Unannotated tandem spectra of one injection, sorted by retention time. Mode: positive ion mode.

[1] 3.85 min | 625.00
133.0860	4
149.0236	4
207.0658	4
437.2363	100
438.2389	18
439.1596	4
439.2409	3
451.2152	6
453.2099	11

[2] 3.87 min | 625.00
114.0650	4
120.0803	4
133.0863	5
149.0240	12
177.1031	5
207.0659	11
215.1144	8
392.1699	5
437.2363	100
437.4479	4
438.2394	19
439.2401	4
451.2152	9
453.2098	10
454.2108	3
497.2244	7

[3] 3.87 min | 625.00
114.0650	9
120.0808	10
128.0655	6
149.0236	30
157.0505	7
177.0981	8
192.1018	8
207.0656	26
215.1137	18
392.1703	12
435.1998	7
437.2358	100
438.2390	20
447.1484	9
451.2150	11
453.2102	10
454.2094	6
497.2242	14

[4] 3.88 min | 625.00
114.0647	30
115.0547	18
120.0807	26
128.0642	22
149.0240	87
150.0917	17
157.0504	18
177.0986	24
192.1024	45
207.0657	80
215.1146	46
392.1706	41
437.2349	100
438.2389	21
447.1485	24
497.2255	35
521.2571	24
542.2587	17

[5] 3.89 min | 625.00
114.0650	38
120.0800	30
128.0650	25
134.0601	20
149.0238	100
150.0918	32
157.0511	23
162.0652	22
177.0987	25
192.1023	78
207.0657	81
215.1143	56
244.1472	21
392.1707	44
437.2354	32
497.2251	46
521.2563	30
542.2584	22

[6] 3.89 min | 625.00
108.0805	20
114.0655	40
120.0801	24
134.0599	23
149.0236	83
149.0833	20
150.0916	39
162.0662	31
177.0975	18
192.1019	100
207.0659	70
215.1140	60
244.1453	26
374.1610	18
392.1704	42
497.2243	47
521.2567	40
542.2595	19

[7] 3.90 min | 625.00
107.0733	15
108.0808	19
114.0655	39
120.0802	17
134.0608	23
149.0238	71
149.0831	20
150.0914	36
162.0658	31
177.0988	16
192.1022	100
207.0658	59
215.1146	47
244.1452	26
392.1707	33
497.2247	37
521.2564	42
542.2590	16

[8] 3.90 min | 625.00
107.0732	13
108.0814	20
114.0660	28
120.0803	14
134.0600	21
149.0237	64
149.0836	19
150.0915	37
162.0664	29
192.1024	100
193.1049	13
207.0660	50
215.1136	35
244.1466	19
392.1701	28
497.2245	27
521.2566	44
542.2592	16

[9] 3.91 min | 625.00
107.0728	12
108.0806	18
114.0652	21
120.0802	12
134.0604	22
149.0235	60
149.0836	22
150.0911	37
162.0661	20
192.1021	100
193.1052	13
207.0658	48
215.1140	23
244.1471	15
392.1706	27
497.2242	18
507.3148	15
521.2569	46

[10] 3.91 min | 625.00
107.0732	13
108.0807	18
114.0651	16
134.0600	20
149.0236	51
149.0840	19
150.0912	38
157.0509	12
165.0695	11
192.1022	100
193.1045	14
207.0655	42
215.1138	22
392.1703	22
497.2239	14
507.3148	17
521.2566	44
542.2592	11

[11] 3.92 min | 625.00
107.0737	14
108.0806	19
114.0657	15
134.0601	21
149.0237	44
149.0838	20
150.0915	37
165.0700	12
192.1020	100
193.1048	14
207.0655	40
215.1136	22
392.1702	18
497.2247	16
507.3148	15
521.2567	43
522.2604	11
542.2592	13

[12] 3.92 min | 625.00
107.0730	15
108.0806	20
114.0654	20
134.0603	21
149.0237	50
149.0833	19
150.0914	36
165.0695	16
192.1023	100
193.1046	12
207.0654	44
215.1136	31
392.1703	18
497.2234	22
507.3151	16
521.2565	52
522.2593	12
542.2591	21

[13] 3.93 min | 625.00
108.0808	20
114.0654	26
120.0811	18
134.0604	21
149.0236	72
149.0842	21
150.0911	37
165.0697	25
192.1023	100
207.0658	63
215.1140	51
371.2281	18
392.1701	23
497.2243	37
507.3156	20
521.2566	79
522.2596	20
542.2595	53

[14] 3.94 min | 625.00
114.0661	35
120.0805	21
149.0236	80
150.0910	21
165.0697	22
192.1022	61
207.0658	72
215.1139	61
216.0663	19
270.1338	21
371.2292	22
392.1710	21
497.2244	48
507.3152	20
521.2564	100
522.2597	24
542.2593	69
543.2631	20

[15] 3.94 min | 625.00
114.0656	33
120.0807	15
149.0236	72
157.0502	15
177.0986	15
192.1022	24
207.0658	65
215.1141	61
216.0659	20
265.1086	15
371.2287	20
465.1736	19
497.2246	45
507.3147	19
521.2570	100
522.2599	23
542.2596	49
619.4160	17

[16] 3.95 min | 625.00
112.1126	12
114.0660	37
120.0808	12
149.0235	58
157.0507	13
177.0988	13
207.0662	53
215.1139	60
216.0661	17
265.1077	12
333.1882	13
371.2285	16
465.1732	26
497.2241	45
507.3145	16
521.2567	100
522.2601	22
542.2599	28

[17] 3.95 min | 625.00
114.0662	49
120.0811	13
128.0630	13
149.0235	62
177.0986	14
184.0746	16
207.0657	55
215.1139	67
265.1092	12
333.1884	18
371.2282	12
465.1738	25
497.2243	52
498.2272	13
507.3148	19
521.2573	100
522.2598	22
542.2584	20

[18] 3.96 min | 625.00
112.1122	15
114.0659	61
120.0804	17
149.0235	77
157.0528	16
177.0988	17
184.0739	17
207.0656	68
215.1137	82
265.1080	17
333.1878	27
465.1721	23
497.2247	67
498.2269	16
507.3151	31
521.2568	100
522.2593	24
542.2595	19

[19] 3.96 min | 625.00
98.0711	17
112.1119	17
114.0663	64
120.0807	22
149.0236	82
177.0982	19
207.0657	77
215.1139	100
265.1073	20
333.1886	36
495.2408	24
497.2239	72
498.2272	19
507.3151	47
521.2565	71
522.2607	18
542.2592	21
619.4147	18

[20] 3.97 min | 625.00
91.0547	19
112.1124	23
114.0656	55
120.0802	22
149.0236	84
177.0986	22
207.0658	79
215.1144	100
265.1080	24
321.0959	21
333.1890	37
347.1689	20
495.2421	33
497.2249	72
498.2282	21
507.3151	51
521.2565	38
542.2587	19

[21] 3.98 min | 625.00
91.0543	21
112.1123	27
114.0660	46
120.0808	25
149.0238	97
177.0984	21
207.0658	90
215.1141	100
265.1081	27
321.0957	33
333.1888	46
347.1682	26
481.2600	24
495.2415	35
497.2249	77
498.2277	21
507.3148	51
542.2592	30

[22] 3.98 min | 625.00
112.1123	29
114.0663	37
120.0804	20
149.0235	100
177.0988	20
207.0656	89
215.1141	96
265.1082	29
321.0948	40
333.1889	53
347.1676	25
407.2250	21
481.2612	64
495.2408	38
497.2257	80
498.2279	19
507.3150	42
542.2593	50

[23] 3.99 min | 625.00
112.1126	16
114.0655	25
149.0236	75
207.0655	63
215.1140	67
216.0665	15
265.1079	19
321.0949	30
333.1886	40
347.1666	14
407.2264	15
481.2617	100
482.2649	24
495.2404	29
497.2267	62
498.2288	15
507.3153	24
542.2595	39

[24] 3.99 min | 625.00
114.0657	12
120.0803	7
149.0238	38
177.1003	7
207.0658	32
215.1142	33
216.0668	7
265.1089	9
321.0949	19
333.1891	21
407.2244	8
481.2620	100
482.2650	20
495.2410	14
497.2280	34
498.2311	8
507.3152	11
542.2597	15

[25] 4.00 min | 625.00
114.0657	8
118.0647	5
133.0861	5
149.0239	23
177.1026	6
207.0657	18
215.1138	19
265.1077	5
321.0945	14
333.1891	11
407.2245	6
481.2620	100
482.2654	22
495.2408	9
497.2300	25
498.2322	6
507.3152	10
542.2590	6

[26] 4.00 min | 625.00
114.0660	7
118.0649	4
133.0860	4
149.0237	13
207.0665	12
215.1143	13
265.1079	3
321.0953	11
333.1888	6
407.2253	5
481.2621	100
481.4842	3
482.2655	21
483.2667	4
495.2413	6
497.2310	20
498.2332	5
507.3152	9

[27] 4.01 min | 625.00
114.0659	5
133.0862	4
149.0236	9
207.0654	9
215.1143	11
265.1086	3
321.0950	8
333.1881	4
481.2615	100
481.4835	4
482.2651	21
483.2672	4
495.2410	5
497.2313	18
498.2338	4
507.3150	8

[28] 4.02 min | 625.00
114.0659	4
133.0862	5
149.0238	8
207.0660	8
215.1138	10
321.0954	7
333.1884	3
459.2795	3
481.2620	100
481.4841	4
482.2655	21
483.2673	4
495.2409	5
497.2318	18
498.2333	4
507.3154	6

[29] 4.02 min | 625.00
114.0656	4
133.0860	4
149.0239	8
207.0656	8
215.1141	10
265.1082	3
321.0949	7
333.1886	4
481.2620	100
481.4841	4
482.2651	20
483.2670	4
495.2414	5
497.2313	18
498.2339	4
507.3149	5

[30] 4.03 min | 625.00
114.0659	4
133.0858	4
149.0235	9
177.1031	4
207.0656	9
215.1138	11
265.1082	4
321.0948	8
333.1879	5
481.2618	100
481.4840	4
482.2654	21
483.2669	4
495.2404	5
497.2314	18
498.2348	4
507.3146	5
619.4149	3

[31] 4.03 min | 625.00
133.0862	4
149.0234	9
177.1040	4
207.0658	8
215.1140	9
265.1078	4
321.0946	9
333.1890	4
481.2619	100
481.4840	4
482.2656	21
483.2675	4
495.2413	4
497.2316	17
498.2349	4
507.3141	4

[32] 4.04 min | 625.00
89.0602	3
133.0865	5
149.0237	9
177.1060	4
207.0659	7
215.1145	7
265.1079	3
321.0952	10
459.2795	4
481.2621	100
482.2657	20
483.2675	3
495.2408	4
497.2331	20
498.2361	4

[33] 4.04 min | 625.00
133.0863	5
149.0235	6
207.0655	5
215.1138	5
321.0944	6
459.2802	4
481.2617	100
482.2651	22
483.2677	4
495.2405	4
497.2334	17
498.2365	3

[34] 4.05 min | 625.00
133.0863	4
149.0237	5
207.0657	4
215.1141	4
321.0948	5
481.2614	100
482.2657	21
483.2664	4
495.2413	5
497.2333	13

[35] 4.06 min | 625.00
103.0543	4
122.0963	4
133.0858	5
149.0236	9
200.0720	4
207.0656	7
215.1140	9
265.1082	4
321.0950	8
459.2796	3
481.2617	100
481.4836	4
482.2652	21
483.2672	4
495.2404	9
497.2318	17
498.2345	4
507.3142	3

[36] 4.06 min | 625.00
103.0546	8
114.0660	5
120.0807	6
122.0970	9
133.0862	5
149.0238	16
200.0710	7
207.0660	15
215.1143	17
265.1082	8
270.1493	5
321.0952	10
481.2620	100
482.2652	20
495.2408	12
497.2302	22
498.2323	5
507.3143	9

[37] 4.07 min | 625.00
103.0543	17
114.0653	12
120.0805	17
122.0967	18
149.0240	42
177.0997	10
200.0710	21
207.0657	41
215.1143	37
265.1079	22
270.1485	12
321.0956	12
481.2616	100
482.2653	21
495.2406	17
497.2280	36
507.3144	22
565.2828	14

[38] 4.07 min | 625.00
103.0541	27
112.1125	22
114.0650	21
115.0544	21
120.0805	43
122.0964	23
128.0623	20
149.0234	98
177.0988	22
200.0710	49
207.0658	100
215.1141	71
265.1084	51
481.2609	74
497.2247	49
507.3135	35
565.2825	52
619.4141	20

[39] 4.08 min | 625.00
112.1125	28
114.0645	20
114.0918	22
115.0547	21
120.0806	49
127.0535	21
128.0612	20
149.0237	100
177.0982	23
200.0713	60
207.0656	97
215.1138	57
265.1084	45
336.2250	30
481.2604	26
497.2244	35
565.2822	84
566.2853	22

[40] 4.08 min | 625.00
112.1122	35
114.0913	18
115.0544	22
120.0807	53
127.0543	21
128.0622	19
149.0234	91
156.0798	19
172.0754	18
177.0999	22
200.0711	78
207.0656	94
215.1138	43
265.1081	40
336.2253	30
497.2225	25
565.2823	100
566.2855	27

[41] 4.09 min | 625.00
112.1121	35
115.0544	18
120.0808	46
127.0544	20
128.0621	17
149.0233	69
156.0789	18
172.0757	16
177.0984	17
200.0709	87
207.0658	75
215.1130	39
265.1080	28
336.2245	17
497.2244	23
565.2825	100
566.2853	26
570.2654	18

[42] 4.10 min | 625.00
112.1121	43
120.0805	44
127.0541	22
128.0603	18
149.0233	68
154.0652	21
156.0800	19
172.0757	21
200.0709	98
207.0650	66
215.1136	42
248.1646	17
265.1078	29
497.2230	23
565.2824	100
566.2862	26
570.2653	19
602.3508	18

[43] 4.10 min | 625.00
112.1122	44
120.0807	50
127.0536	24
128.0623	18
149.0233	71
154.0650	22
172.0753	19
182.0622	25
200.0707	89
207.0656	68
215.1139	40
248.1644	20
265.1076	30
497.2226	21
565.2823	100
566.2847	27
600.3354	19
602.3511	23

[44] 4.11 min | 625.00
112.1121	39
115.0540	17
120.0810	48
127.0543	22
128.0619	16
149.0236	75
154.0654	21
172.0764	18
182.0620	20
200.0712	60
207.0656	67
215.1134	31
248.1646	20
265.1080	33
565.2826	100
566.2853	25
600.3363	20
602.3518	23

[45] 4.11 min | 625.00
112.1123	43
115.0543	16
120.0808	50
121.0288	16
127.0548	18
149.0239	78
154.0652	15
177.0981	16
200.0712	33
207.0655	68
215.1130	23
248.1644	22
265.1076	29
565.2827	100
566.2850	26
600.3363	15
602.3515	20
619.4147	19

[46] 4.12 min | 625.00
91.0539	11
112.1124	48
115.0542	12
120.0807	52
121.0292	13
127.0533	12
149.0233	63
177.0984	11
200.0710	13
207.0654	56
215.1138	17
248.1645	25
265.1085	26
565.2825	100
566.2850	25
581.2549	12
602.3514	13
619.4151	12

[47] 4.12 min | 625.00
91.0544	9
103.0543	8
112.1123	38
115.0544	10
118.0651	11
120.0810	43
127.0541	8
149.0235	44
177.0993	9
182.0816	11
207.0653	39
215.1139	12
248.1649	22
265.1076	18
524.2848	13
565.2828	100
566.2863	27
581.2576	11

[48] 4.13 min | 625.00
103.0543	8
112.1122	29
118.0651	8
120.0809	35
127.0539	8
128.0629	8
146.0606	8
149.0235	34
177.0991	9
207.0654	34
215.1136	12
221.0919	8
248.1647	16
265.1085	16
524.2836	17
565.2826	100
566.2864	25
581.2576	11

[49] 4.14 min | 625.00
112.1125	24
115.0546	9
120.0807	37
127.0528	10
128.0616	9
146.0612	10
149.0235	39
177.0991	13
207.0653	42
215.1133	15
221.0924	12
248.1646	13
265.1081	21
524.2841	30
553.2592	10
565.2823	100
566.2856	27
581.2567	11

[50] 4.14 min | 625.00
112.1122	25
115.0538	16
120.0807	47
127.0540	17
128.0629	16
146.0606	16
149.0238	64
177.0990	19
207.0657	75
215.1133	27
221.0919	19
265.1085	37
362.2330	17
475.3256	20
524.2843	62
525.2878	21
565.2827	100
566.2867	28

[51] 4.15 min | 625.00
112.1125	22
120.0807	50
127.0543	20
128.0630	21
146.0614	20
149.0235	86
177.0984	22
207.0659	100
215.1138	21
221.0919	18
265.1087	52
362.2317	25
475.3253	27
524.2846	94
525.2880	31
539.2686	21
565.2828	65
609.3079	19

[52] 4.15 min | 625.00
112.1119	19
115.0539	20
120.0805	46
127.0533	18
128.0613	19
149.0235	79
152.0607	20
177.0981	22
207.0654	96
215.1132	19
265.1079	50
362.2315	24
475.3242	21
524.2830	100
525.2868	42
539.2668	24
565.2822	24
609.3074	19

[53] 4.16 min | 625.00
112.1119	18
115.0542	19
120.0806	42
127.0531	19
128.0628	21
135.0810	19
149.0236	77
152.0602	17
177.0981	21
207.0655	94
265.1083	53
286.1543	15
303.1777	14
362.2318	25
524.2828	100
525.2866	71
526.2881	15
539.2657	34

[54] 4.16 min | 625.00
112.1123	13
115.0545	14
120.0807	35
127.0535	12
135.0804	14
149.0235	56
152.0608	11
177.0981	13
207.0654	68
265.1095	37
286.1537	16
362.2309	17
413.1337	11
524.2844	66
525.2869	100
526.2902	23
539.2661	29
541.2620	12

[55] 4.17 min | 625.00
115.0541	7
120.0809	20
127.0532	7
128.0626	7
146.0609	7
149.0237	29
177.0988	7
207.0656	32
265.1099	18
286.1549	9
362.2320	10
413.1333	8
451.2500	6
524.2841	39
525.2874	100
526.2901	23
539.2662	17
541.2615	12

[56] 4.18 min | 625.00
115.0546	4
120.0809	11
127.0536	4
133.0857	5
149.0239	18
177.1006	5
207.0655	19
265.1097	11
286.1548	5
303.1776	4
362.2315	8
413.1350	4
524.2845	34
525.2879	100
526.2912	22
527.2944	4
539.2667	10
541.2613	12

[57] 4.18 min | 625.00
120.0804	7
127.0535	3
133.0863	4
149.0235	14
177.1016	4
207.0656	14
265.1093	7
362.2324	8
377.2135	3
451.2506	3
503.3057	3
524.2850	30
525.2878	100
525.5198	3
526.2914	23
527.2936	5
539.2663	7
541.2620	12

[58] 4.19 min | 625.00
120.0806	5
133.0866	4
149.0235	10
177.1032	4
207.0655	12
265.1079	5
362.2316	7
377.2142	4
451.2505	3
503.3060	3
524.2850	25
525.2876	100
525.5195	4
526.2911	22
527.2927	4
539.2666	6
541.2621	13

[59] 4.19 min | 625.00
120.0807	5
133.0862	4
149.0235	10
177.1022	3
207.0657	11
265.1081	6
362.2319	5
377.2130	5
451.2514	3
503.3059	4
524.2847	18
525.2879	100
525.5198	4
526.2911	23
527.2924	5
539.2668	5
541.2620	13

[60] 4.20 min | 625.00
120.0806	5
133.0861	5
149.0232	10
177.1039	4
207.0654	12
265.1075	6
303.1777	3
362.2316	3
377.2130	5
451.2503	4
503.3047	4
524.2844	11
525.2874	100
525.5194	4
526.2910	22
527.2930	5
539.2664	5
541.2617	13

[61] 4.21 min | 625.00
120.0805	4
133.0861	5
149.0235	10
177.1051	4
207.0655	12
214.0862	3
265.1079	6
377.2130	6
451.2512	3
503.3062	4
524.2845	6
525.2875	100
525.5195	3
526.2909	23
527.2928	4
539.2668	5
541.2615	12
542.2634	3

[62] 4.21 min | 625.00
120.0805	3
133.0861	5
149.0232	8
177.1057	4
207.0655	10
265.1074	5
377.2134	5
503.3056	4
525.2874	100
525.5195	4
526.2908	23
527.2929	5
539.2662	4
541.2609	13
542.2639	3

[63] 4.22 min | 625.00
89.0600	3
133.0861	6
149.0237	7
177.1086	4
207.0657	8
265.1076	4
377.2137	6
503.3055	5
525.2875	100
526.2906	22
527.2917	4
539.2661	4
541.2617	18
542.2645	4

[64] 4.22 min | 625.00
133.0860	5
149.0238	5
207.0656	6
377.2141	4
503.3057	4
525.2880	100
526.2908	23
527.2921	4
539.2670	4
541.2617	14
542.2648	3

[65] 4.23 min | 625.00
133.0862	3
135.0805	3
149.0236	5
207.0655	6
377.2143	4
525.2875	100
526.2905	22
527.2938	4
539.2668	6
541.2620	12

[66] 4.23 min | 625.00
120.0806	4
135.0807	8
149.0235	10
207.0651	12
215.0529	4
265.1076	6
286.1080	4
335.1106	6
377.2136	7
391.1931	4
407.2244	4
525.2875	100
525.5195	4
526.2911	23
527.2925	4
539.2667	12
541.2616	16
542.2648	4

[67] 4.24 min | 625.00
120.0803	8
135.0807	19
149.0234	25
207.0651	29
214.0863	10
215.0528	16
265.1075	16
286.1068	6
335.1102	18
377.2135	15
391.1931	10
407.2238	10
525.2872	100
526.2908	23
539.2661	18
541.2615	16
609.3074	13
620.3975	7

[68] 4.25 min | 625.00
120.0802	24
135.0807	50
149.0235	73
207.0656	91
214.0866	38
215.0532	51
265.1078	44
335.1100	56
365.1211	28
377.2135	42
391.1936	27
407.2238	18
429.1371	18
525.2877	100
526.2904	23
539.2661	23
609.3079	50
620.3976	21

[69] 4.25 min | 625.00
120.0809	21
135.0807	55
149.0236	74
207.0657	100
214.0866	41
215.0531	49
265.1076	45
335.1105	53
365.1205	91
366.1241	18
377.2139	54
391.1937	26
421.2396	22
429.1385	18
525.2874	32
609.3087	72
610.3103	20
620.3972	20

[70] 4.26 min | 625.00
120.0804	7
135.0805	25
149.0234	30
207.0657	40
214.0866	14
215.0533	14
265.1078	18
335.1101	15
363.0695	7
365.1204	100
366.1241	18
377.2131	24
391.1930	8
429.1379	7
481.1345	7
609.3083	34
610.3123	10
620.3985	8

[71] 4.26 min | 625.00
119.0603	3
135.0804	12
149.0234	14
207.0652	18
214.0856	4
215.0529	4
265.1078	8
277.0690	3
335.1098	4
365.1202	100
365.3137	4
366.1242	18
377.2125	11
475.3246	3
609.3077	18
610.3107	5
620.3980	4

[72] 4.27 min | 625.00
129.0543	3
135.0807	5
149.0234	9
207.0654	13
265.1077	6
277.0685	4
365.1210	100
365.3137	5
366.1241	22
367.1266	3
377.2130	5
609.3087	13
610.3123	4

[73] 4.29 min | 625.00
149.0234	5
207.0654	8
265.1075	4
277.0688	3
365.1210	100
366.1247	17
609.3084	11
610.3120	3

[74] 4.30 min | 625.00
149.0235	6
207.0656	10
265.1075	5
277.0688	3
365.1204	100
366.1241	16
609.3084	12
610.3113	3

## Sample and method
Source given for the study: cover crops
Setting: hydroponic
Material: root exudate
Method: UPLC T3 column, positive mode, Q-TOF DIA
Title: CoverCrop RootExudates LCMS/MS DIA
Keywords: cover crops, root exudates
MassIVE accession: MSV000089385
